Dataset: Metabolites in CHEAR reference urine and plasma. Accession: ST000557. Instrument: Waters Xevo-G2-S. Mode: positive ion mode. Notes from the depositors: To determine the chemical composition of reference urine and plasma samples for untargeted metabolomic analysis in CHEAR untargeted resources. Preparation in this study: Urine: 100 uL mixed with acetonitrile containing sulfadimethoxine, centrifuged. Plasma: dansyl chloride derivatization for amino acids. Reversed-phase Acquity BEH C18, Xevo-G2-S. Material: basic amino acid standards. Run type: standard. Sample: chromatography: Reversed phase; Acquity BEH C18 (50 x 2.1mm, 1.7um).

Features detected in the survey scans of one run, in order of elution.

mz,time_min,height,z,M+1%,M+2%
276.036,2.68,3.8e2,-,-,-
755.199,2.68,3.7e2,-,-,-
858.046,2.68,2.1e2,-,-,-
186.549,2.70,7.9e2,-,-,-
194.117,2.70,6.5e2,-,-,-
503.083,2.70,2.8e2,-,-,-
229.137,2.72,9.5e2,-,-,-
200.119,2.72,7.3e2,-,-,-
251.071,2.72,6.8e2,-,-,-
569.052,2.72,5.3e2,-,-,-
184.041,2.72,5.2e2,-,-,-
238.033,2.72,4.9e2,-,-,-
160.087,2.72,3.9e2,-,-,-
571.064,2.72,2.1e2,-,-,-
279.022,2.73,5.9e2,-,-,-
598.079,2.73,4.9e2,-,-,-
157.085,2.73,4.9e2,-,-,-
302.030,2.73,4.2e2,-,-,-
272.015,2.73,3.9e2,-,-,-
183.010,2.73,3.5e2,-,-,-
364.017,2.73,3.1e2,-,-,-
314.007,2.73,2.8e2,-,-,-
425.985,2.73,2.6e2,-,-,-
597.098,2.73,2.3e2,-,-,-
597.027,2.73,1.9e2,-,-,-
547.095,2.75,8.0e2,-,-,-
175.029,2.75,6.6e2,-,-,-
110.021,2.75,3.9e2,-,-,-
271.542,2.75,3.4e2,-,-,-
570.067,2.75,3.2e2,-,-,-
155.071,2.75,3.1e2,-,-,-
774.156,2.75,2.7e2,-,-,-
503.115,2.77,8.5e2,-,-,-
280.077,2.77,5.9e2,-,-,-
236.078,2.77,5.6e2,-,-,-
276.033,2.77,5.2e2,-,-,-
195.530,2.77,4.3e2,-,-,-
843.119,2.77,2.6e2,-,-,-
525.100,2.78,9.2e2,-,-,-
399.024,2.78,4.5e2,-,-,-
598.047,2.78,3.8e2,-,-,-
279.043,2.78,3.7e2,-,-,-
563.057,2.78,3.3e2,-,-,-
270.051,2.80,6.0e2,-,-,-
390.071,2.80,4.9e2,-,-,-
420.144,2.80,4.7e2,-,-,-
582.067,2.80,4.4e2,-,-,-
502.085,2.80,4.1e2,-,-,-
118.094,2.80,3.5e2,-,-,-
523.067,2.80,3.1e2,-,-,-
601.020,2.80,3.0e2,-,-,-
280.091,2.80,2.7e2,-,-,-
179.029,2.80,2.5e2,-,-,-
125.980,2.82,1.0e3,-,-,-
130.967,2.82,2.2e2,-,-,-
582.075,2.84,5.7e2,-,-,-
776.141,2.84,4.8e2,-,-,-
194.113,2.84,4.5e2,-,-,-
547.082,2.84,4.4e2,-,-,-
175.034,2.84,4.1e2,-,-,-
291.040,2.84,3.3e2,-,-,-
814.113,2.84,2.6e2,-,-,-
259.015,2.86,6.9e2,-,-,-
597.066,2.86,6.9e2,-,-,-
229.132,2.86,5.2e2,-,-,-
297.033,2.86,4.7e2,-,-,-
379.991,2.86,2.2e2,-,-,-
502.110,2.87,7.1e2,-,-,-
523.092,2.87,7.0e2,-,-,-
259.039,2.87,6.9e2,-,-,-
301.521,2.87,5.3e2,-,-,-
377.056,2.87,3.3e2,-,-,-
221.012,2.87,2.0e2,-,-,-
425.988,2.89,4.4e2,-,-,-
842.122,2.89,4.3e2,-,-,-
104.109,2.89,3.8e2,-,-,-
390.075,2.89,3.6e2,-,-,-
526.087,2.89,2.7e2,-,-,-
292.006,2.89,1.9e2,-,-,-
503.111,2.91,5.3e2,-,-,-
874.068,2.91,4.2e2,-,-,-
388.041,2.91,3.8e2,-,-,-
585.056,2.92,5.7e2,-,-,-
598.045,2.92,3.4e2,-,-,-
184.533,2.92,1.8e2,-,-,-
602.060,2.92,1.8e2,-,-,-
195.540,2.94,9.1e2,-,-,-
399.028,2.94,5.6e2,-,-,-
157.089,2.94,5.1e2,-,-,-
598.061,2.94,4.4e2,-,-,-
525.085,2.94,3.8e2,-,-,-
172.955,2.94,3.1e2,-,-,-
570.057,2.94,2.8e2,-,-,-
143.991,2.94,2.4e2,-,-,-
503.135,2.96,4.7e2,-,-,-
276.040,2.96,4.3e2,-,-,-
525.136,2.96,4.0e2,-,-,-
585.025,2.96,4.0e2,-,-,-
569.042,2.96,3.2e2,-,-,-
130.966,2.96,1.9e2,-,-,-
137.979,2.97,7.4e2,-,-,-
350.990,2.97,6.8e2,-,-,-
372.076,2.97,5.8e2,-,-,-
437.226,2.97,5.5e2,-,-,-
390.044,2.97,4.3e2,-,-,-
157.080,2.97,3.1e2,-,-,-
604.052,2.97,2.7e2,-,-,-
118.079,2.97,2.2e2,-,-,-
752.153,2.97,1.5e2,-,-,-
502.114,2.99,8.9e2,-,-,-
372.062,2.99,8.5e2,-,-,-
254.080,2.99,7.9e2,-,-,-
279.071,2.99,2.7e2,-,-,-
569.064,3.01,1.1e3,-,-,-
582.092,3.01,9.5e2,-,-,-
186.957,3.01,8.6e2,-,-,-
292.017,3.01,6.4e2,-,-,-
160.086,3.01,5.7e2,-,-,-
275.068,3.01,5.5e2,-,-,-
311.984,3.01,3.9e2,-,-,-
312.024,3.01,3.1e2,-,-,-
814.117,3.01,2.8e2,-,-,-
278.519,3.01,1.9e2,-,-,-
291.049,3.01,1.5e2,-,-,-
251.060,3.02,9.7e2,-,-,-
195.544,3.02,8.6e2,-,-,-
194.526,3.02,7.5e2,-,-,-
569.089,3.02,7.1e2,-,-,-
172.110,3.02,6.4e2,-,-,-
327.972,3.02,6.3e2,-,-,-
413.092,3.02,5.5e2,-,-,-
195.535,3.02,4.2e2,-,-,-
604.082,3.02,3.4e2,-,-,-
187.039,3.02,3.4e2,-,-,-
194.523,3.04,7.8e2,-,-,-
184.038,3.04,7.5e2,-,-,-
399.037,3.04,6.0e2,-,-,-
270.050,3.04,5.2e2,-,-,-
239.054,3.04,3.6e2,-,-,-
158.003,3.04,2.9e2,-,-,-
297.044,3.04,2.9e2,-,-,-
273.053,3.04,2.4e2,-,-,-
312.008,3.06,9.1e2,-,-,-
547.086,3.06,7.2e2,-,-,-
292.027,3.06,5.0e2,-,-,-
377.045,3.06,3.7e2,-,-,-
160.095,3.06,2.9e2,-,-,-
291.008,3.06,2.5e2,-,-,-
548.096,3.06,2.5e2,-,-,-
525.098,3.08,8.9e2,-,-,-
271.045,3.08,8.5e2,-,-,-
172.107,3.08,4.9e2,-,-,-
388.041,3.08,4.5e2,-,-,-
184.987,3.08,4.2e2,-,-,-
601.008,3.08,3.4e2,-,-,-
777.161,3.08,2.2e2,-,-,-
194.115,3.09,1.1e3,-,-,-
502.105,3.09,7.7e2,-,-,-
585.044,3.09,6.9e2,-,-,-
143.998,3.09,6.4e2,-,-,-
547.114,3.09,5.6e2,-,-,-
154.060,3.09,4.7e2,-,-,-
270.018,3.09,4.6e2,-,-,-
413.080,3.09,3.7e2,-,-,-
582.124,3.09,3.6e2,-,-,-
288.916,3.09,3.1e2,-,-,-
115.055,3.09,2.8e2,-,-,-
493.967,3.09,2.3e2,-,-,-
874.065,3.09,1.9e2,-,-,-
280.066,3.09,1.6e2,-,-,-
272.029,3.11,9.3e2,-,-,-
598.068,3.11,5.6e2,-,-,-
236.938,3.11,5.1e2,-,-,-
569.052,3.11,4.4e2,-,-,-
501.084,3.13,8.0e2,-,-,-
81.522,3.13,5.2e2,-,-,-
273.040,3.13,4.6e2,-,-,-
503.120,3.13,4.3e2,-,-,-
111.019,3.13,4.1e2,-,-,-
280.054,3.13,3.8e2,-,-,-
251.076,3.13,3.3e2,-,-,-
279.107,3.15,3.5e2,-,-,-
351.004,3.15,3.3e2,-,-,-
570.080,3.15,2.5e2,-,-,-
178.126,3.16,1.0e3,-,-,-
388.031,3.16,5.4e2,-,-,-
118.081,3.16,5.3e2,-,-,-
288.921,3.16,4.8e2,-,-,-
172.964,3.16,4.0e2,-,-,-
337.103,3.16,4.0e2,-,-,-
597.053,3.16,3.0e2,-,-,-
238.059,3.16,2.6e2,-,-,-
526.117,3.16,2.4e2,-,-,-
238.046,3.18,1.0e3,-,-,-
229.128,3.18,7.7e2,-,-,-
503.102,3.18,5.0e2,-,-,-
255.944,3.18,3.6e2,-,-,-
139.992,3.18,3.6e2,-,-,-
183.100,3.18,3.2e2,-,-,-
776.173,3.18,2.2e2,-,-,-
